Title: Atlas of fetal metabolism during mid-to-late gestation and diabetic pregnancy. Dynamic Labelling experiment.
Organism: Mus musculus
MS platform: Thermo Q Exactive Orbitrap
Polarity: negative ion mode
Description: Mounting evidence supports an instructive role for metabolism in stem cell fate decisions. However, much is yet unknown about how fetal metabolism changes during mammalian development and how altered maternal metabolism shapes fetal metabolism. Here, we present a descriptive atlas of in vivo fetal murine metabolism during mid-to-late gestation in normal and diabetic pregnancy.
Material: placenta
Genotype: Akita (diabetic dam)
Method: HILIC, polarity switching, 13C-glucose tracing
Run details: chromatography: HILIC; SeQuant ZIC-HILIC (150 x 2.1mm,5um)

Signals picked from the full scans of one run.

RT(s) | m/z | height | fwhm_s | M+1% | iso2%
1380 | 351.1911 | 4.7e4 | 20 | - | -
1380 | 253.1436 | 4.6e4 | 13 | - | -
1380 | 540.8176 | 4.4e4 | 17 | - | -
1380 | 384.8744 | 3.9e4 | 44 | - | -
1380 | 351.8888 | 3.8e4 | 17 | - | -
1380 | 404.8704 | 1.8e4 | 41 | - | -
1384 | 377.9814 | 1.8e5 | 20 | - | -
1384 | 170.1171 | 1.7e5 | 17 | - | -
1384 | 109.9405 | 1.7e5 | 13 | - | -
1384 | 226.1799 | 1.6e5 | 13 | - | -
1384 | 292.1910 | 1.5e5 | 13 | - | -
1384 | 114.9348 | 1.4e5 | 20 | - | -
1384 | 220.1456 | 1.3e5 | 13 | - | -
1384 | 221.1535 | 1.3e5 | 13 | - | -
1384 | 139.9366 | 1.2e5 | 10 | - | -
1384 | 235.1325 | 1.2e5 | 13 | - | -
1384 | 417.9738 | 1.1e5 | 20 | - | -
1384 | 133.0644 | 9.8e4 | 17 | - | -
1384 | 276.8999 | 9.3e4 | 13 | - | -
1384 | 272.0178 | 7.9e4 | 20 | - | -
1384 | 316.8922 | 7.6e4 | 13 | - | -
1384 | 186.1122 | 7.3e4 | 10 | - | -
1384 | 483.9450 | 7.1e4 | 24 | - | -
1384 | 111.9359 | 6.8e4 | 13 | - | -
1384 | 207.1378 | 6.6e4 | 13 | - | -
1384 | 216.9330 | 6.4e4 | 24 | - | -
1384 | 321.0103 | 6.4e4 | 38 | - | -
1384 | 235.1693 | 6.3e4 | 20 | - | -
1384 | 260.1282 | 6.2e4 | 13 | - | -
1384 | 94.9819 | 6.0e4 | 20 | - | -
1384 | 116.9329 | 5.6e4 | 20 | - | -
1384 | 300.9155 | 4.9e4 | 23 | - | -
1384 | 78.9576 | 3.5e4 | 27 | - | -
1384 | 488.8275 | 2.2e4 | 16 | - | -
1387 | 205.1585 | 1.8e5 | 16 | - | -
1387 | 235.1803 | 1.6e5 | 13 | - | -
1387 | 331.2663 | 1.3e5 | 16 | - | -
1387 | 255.0387 | 2.3e4 | 23 | - | -
1393 | 163.1113 | 8.0e4 | 14 | - | -
1393 | 228.9189 | 3.1e4 | 69 | - | -
1393 | 183.0801 | 2.7e4 | 17 | - | -
1393 | 686.2734 | 1.2e4 | 62 | - | -
1393 | 92.0330 | 1.1e4 | 100 | - | -
1393 | 185.9701 | 1.1e4 | 27 | - | -
1397 | 738.7544 | 5.0e4 | 72 | - | -
1397 | 120.9949 | 2.8e4 | 86 | - | -
1397 | 220.9520 | 2.4e4 | 124 | - | -
1397 | 950.6817 | 1.4e4 | 31 | - | -
1397 | 101.9794 | 1.2e4 | 17 | - | -
1397 | 270.9782 | 1.1e4 | 24 | - | -
1400 | 666.2779 | 1.6e4 | 225 | - | -
1404 | 791.7362 | 3.4e4 | 59 | - | -
1404 | 154.0608 | 1.1e4 | 96 | - | -
1404 | 139.0385 | 8.4e3 | 27 | - | -
1407 | 844.7188 | 2.5e4 | 65 | - | -
1407 | 199.9539 | 1.4e4 | 249 | - | -
1407 | 802.7360 | 1.3e4 | 59 | - | -
1407 | 719.2597 | 1.1e4 | 38 | - | -
1407 | 152.0372 | 1.0e4 | 52 | - | -
1411 | 877.7044 | 2.8e4 | 51 | - | -
1411 | 71.0124 | 9.1e3 | 28 | - | -
1414 | 613.2956 | 2.0e4 | 59 | - | -
1414 | 392.8536 | 1.2e4 | 27 | - | -
1418 | 228.9424 | 2.3e4 | 14 | - | -
1418 | 197.0810 | 1.1e4 | 73 | - | -
1421 | 166.0603 | 1.9e4 | 27 | - | -
1421 | 119.0335 | 1.2e4 | 31 | - | -
1424 | 141.9362 | 1.4e4 | 69 | - | -
1424 | 230.9851 | 1.1e4 | 34 | - | -
1428 | 116.9194 | 1.2e4 | 100 | - | -
1431 | 145.0507 | 4.1e4 | 17 | - | -
1431 | 180.0322 | 3.3e4 | 103 | - | -
1431 | 308.9718 | 1.8e4 | 93 | - | -
1435 | 306.9715 | 2.4e4 | 62 | - | -
1435 | 330.1701 | 1.4e4 | 242 | - | -
1435 | 257.2384 | 9.2e3 | 93 | - | -
1435 | 138.9425 | 8.9e3 | 27 | - | -
1435 | 91.6374 | 7.8e3 | 31 | - | -
1438 | 403.0284 | 2.2e4 | 51 | - | -
1438 | 172.0611 | 1.7e4 | 165 | - | -
1438 | 115.0498 | 1.1e4 | 93 | - | -
1438 | 110.0426 | 9.9e3 | 83 | - | -
1441 | 405.0289 | 1.6e4 | 45 | - | -
1445 | 151.0498 | 9.0e3 | 52 | - | -
1449 | 155.0337 | 9.2e3 | 31 | - | -
1455 | 96.0553 | 1.8e4 | 100 | - | -
1455 | 166.0603 | 1.7e4 | 21 | - | -
1455 | 134.0709 | 1.5e4 | 107 | - | -
1455 | 120.0189 | 9.7e3 | 45 | - | -
1455 | 123.0437 | 9.0e3 | 52 | - | -
1455 | 162.0770 | 8.5e3 | 17 | - | -
1459 | 116.0239 | 1.8e4 | 117 | - | -
1459 | 202.0721 | 1.4e4 | 117 | - | -
1459 | 119.0599 | 1.4e4 | 62 | - | -
1459 | 200.0926 | 1.2e4 | 62 | - | -
1459 | 210.1123 | 1.0e4 | 110 | - | -
1459 | 231.0051 | 9.3e3 | 52 | - | -
1459 | 187.1326 | 9.3e3 | 76 | - | -
1462 | 228.9407 | 1.7e4 | 194 | - | -
1462 | 404.8704 | 1.3e4 | 55 | - | -
1462 | 216.0877 | 1.3e4 | 103 | - | -
1462 | 121.0645 | 1.2e4 | 28 | - | -
1462 | 417.8599 | 1.1e4 | 38 | - | -
1462 | 183.1377 | 1.0e4 | 65 | - | -
1462 | 298.1552 | 1.0e4 | 148 | - | -
1462 | 150.0005 | 8.9e3 | 24 | - | -
1462 | 201.1119 | 8.4e3 | 41 | - | -
1462 | 215.1641 | 7.7e3 | 24 | - | -
1466 | 193.0493 | 9.6e3 | 45 | - | -
1466 | 230.9851 | 9.0e3 | 41 | - | -
1466 | 236.1236 | 8.1e3 | 17 | - | -
1469 | 183.0659 | 1.3e4 | 154 | - | -
1469 | 161.0818 | 1.2e4 | 59 | - | -
1469 | 161.0454 | 1.2e4 | 72 | - | -
1473 | 359.8692 | 9.5e3 | 45 | - | -
1473 | 735.8660 | 8.3e3 | 24 | - | -
1476 | 305.9185 | 9.0e3 | 55 | - | -
1476 | 269.9452 | 8.2e3 | 52 | - | -
1483 | 155.0893 | 1.3e4 | 165 | - | -
1483 | 131.9664 | 1.1e4 | 103 | - | -
1483 | 207.1378 | 9.4e3 | 21 | - | -
1487 | 248.9723 | 1.2e4 | 140 | - | -
1487 | 164.0451 | 1.2e4 | 107 | - | -
1487 | 88.0470 | 9.0e3 | 38 | - | -
1487 | 241.1435 | 8.6e3 | 21 | - | -
1490 | 270.9782 | 9.5e3 | 20 | - | -
1490 | 194.0809 | 8.9e3 | 137 | - | -
1490 | 151.0749 | 8.2e3 | 62 | - | -
1493 | 228.9189 | 1.5e4 | 45 | - | -
1493 | 710.2686 | 1.2e4 | 41 | - | -
1493 | 122.9705 | 1.1e4 | 17 | - | -
1493 | 163.0386 | 9.1e3 | 83 | - | -
1493 | 181.0856 | 8.8e3 | 31 | - | -
1493 | 165.0768 | 8.2e3 | 31 | - | -
1497 | 124.0389 | 9.3e3 | 72 | - | -
1500 | 162.9531 | 1.2e4 | 69 | - | -
1500 | 408.8826 | 8.8e3 | 55 | - | -
1500 | 197.0809 | 8.3e3 | 27 | - | -
1500 | 334.8741 | 8.1e3 | 21 | - | -
1504 | 166.0603 | 1.8e4 | 38 | - | -
1504 | 150.0294 | 1.0e4 | 35 | - | -
1504 | 279.9279 | 9.2e3 | 110 | - | -
1507 | 162.9656 | 1.4e4 | 62 | - | -
1510 | 950.6821 | 1.2e4 | 143 | - | -
1510 | 348.8867 | 1.2e4 | 72 | - | -
1510 | 417.8601 | 1.1e4 | 58 | - | -
1510 | 352.8610 | 9.9e3 | 24 | - | -
1510 | 281.1497 | 9.4e3 | 82 | - | -
1514 | 235.1328 | 9.9e3 | 38 | - | -
1514 | 172.9624 | 9.7e3 | 89 | - | -
1514 | 154.0608 | 8.4e3 | 58 | - | -
1514 | 215.1641 | 8.3e3 | 45 | - | -
1517 | 228.9427 | 1.8e4 | 146 | - | -
1517 | 151.0498 | 1.0e4 | 24 | - | -
1521 | 122.9708 | 1.2e4 | 31 | - | -
1528 | 162.9516 | 1.6e4 | 69 | - | -
1528 | 802.7377 | 1.1e4 | 72 | - | -
1528 | 633.7923 | 1.0e4 | 82 | - | -
1528 | 269.9271 | 9.0e3 | 89 | - | -
1528 | 400.8391 | 8.9e3 | 99 | - | -
1531 | 269.9453 | 1.1e4 | 61 | - | -
1531 | 230.9851 | 9.0e3 | 75 | - | -
1531 | 450.8622 | 8.5e3 | 38 | - | -
1531 | 266.1504 | 8.2e3 | 52 | - | -
1534 | 207.1378 | 8.7e3 | 31 | - | -
1534 | 381.0253 | 7.8e3 | 52 | - | -
1538 | 580.3098 | 1.1e4 | 79 | - | -
1538 | 91.6375 | 8.7e3 | 183 | - | -
1541 | 162.9658 | 1.4e4 | 61 | - | -
1541 | 686.2739 | 1.2e4 | 160 | - | -
1541 | 181.0857 | 8.7e3 | 38 | - | -
1541 | 196.0967 | 7.9e3 | 13 | - | -
1545 | 228.9190 | 1.6e4 | 111 | - | -
1548 | 136.9899 | 9.5e3 | 45 | - | -
1548 | 532.9378 | 8.3e3 | 44 | - | -
1552 | 221.1171 | 9.4e3 | 105 | - | -
1552 | 484.8481 | 8.3e3 | 38 | - | -
1552 | 183.0237 | 8.2e3 | 34 | - | -
1555 | 341.1778 | 1.0e4 | 157 | - | -
1558 | 93.0080 | 1.1e4 | 27 | - | -
1558 | 743.2544 | 9.6e3 | 69 | - | -
1558 | 111.0073 | 8.3e3 | 51 | - | -
1562 | 162.9516 | 1.2e4 | 27 | - | -
1562 | 255.9418 | 1.1e4 | 99 | - | -
1562 | 719.2601 | 1.0e4 | 125 | - | -
1565 | 286.8896 | 9.7e3 | 27 | - | -
1565 | 164.0452 | 8.0e3 | 51 | - | -
1569 | 693.7595 | 1.1e4 | 138 | - | -
1569 | 97.0281 | 1.1e4 | 75 | - | -
1569 | 408.8827 | 1.0e4 | 75 | - | -
1572 | 101.9794 | 9.4e3 | 58 | - | -
1579 | 614.7983 | 1.1e4 | 81 | - | -
1579 | 201.1120 | 9.5e3 | 47 | - | -
1582 | 92.0331 | 8.9e3 | 146 | - | -
1582 | 136.0151 | 8.2e3 | 27 | - | -
1585 | 145.0503 | 3.4e4 | 102 | - | -
1585 | 116.0240 | 1.3e4 | 88 | - | -
1585 | 172.0611 | 1.1e4 | 50 | - | -
1585 | 184.0610 | 8.4e3 | 44 | - | -
1589 | 710.2687 | 1.1e4 | 115 | - | -
1589 | 796.2357 | 8.8e3 | 40 | - | -
1592 | 348.8869 | 1.1e4 | 57 | - | -
1596 | 269.9452 | 1.1e4 | 13 | - | -
1596 | 743.2540 | 1.1e4 | 23 | - | -
1596 | 108.0440 | 1.0e4 | 85 | - | -
1596 | 802.7370 | 9.1e3 | 57 | - | -
1596 | 131.9664 | 7.4e3 | 27 | - | -
1599 | 932.6900 | 9.3e3 | 47 | - | -
1599 | 155.0336 | 8.5e3 | 43 | - | -
1599 | 197.0809 | 7.8e3 | 47 | - | -
1602 | 108.0196 | 9.7e3 | 75 | - | -
1602 | 587.7956 | 9.1e3 | 17 | - | -
1602 | 187.1326 | 8.6e3 | 61 | - | -
1602 | 580.3100 | 8.2e3 | 67 | - | -
1602 | 484.8481 | 7.6e3 | 44 | - | -
1606 | 93.0080 | 1.0e4 | 30 | - | -
1606 | 746.7418 | 8.9e3 | 67 | - | -
1606 | 852.7063 | 8.5e3 | 27 | - | -
1606 | 134.0709 | 8.2e3 | 47 | - | -
1606 | 230.9851 | 8.0e3 | 20 | - | -
1609 | 122.9625 | 1.0e4 | 51 | - | -
1609 | 792.7379 | 7.9e3 | 40 | - | -
1609 | 327.1791 | 7.2e3 | 37 | - | -
1612 | 210.1123 | 8.5e3 | 77 | - | -
1612 | 172.9624 | 7.9e3 | 37 | - | -
1616 | 96.0553 | 9.9e3 | 44 | - | -
1616 | 121.0645 | 7.5e3 | 51 | - | -
1619 | 193.0492 | 8.6e3 | 27 | - | -
1649 | 145.0503 | 2.6e4 | 37 | - | -
1649 | 108.0197 | 9.2e3 | 81 | - | -
1649 | 94.9760 | 9.0e3 | 54 | - | -
1649 | 327.1791 | 6.7e3 | 20 | - | -
1653 | 158.0808 | 7.6e3 | 24 | - | -
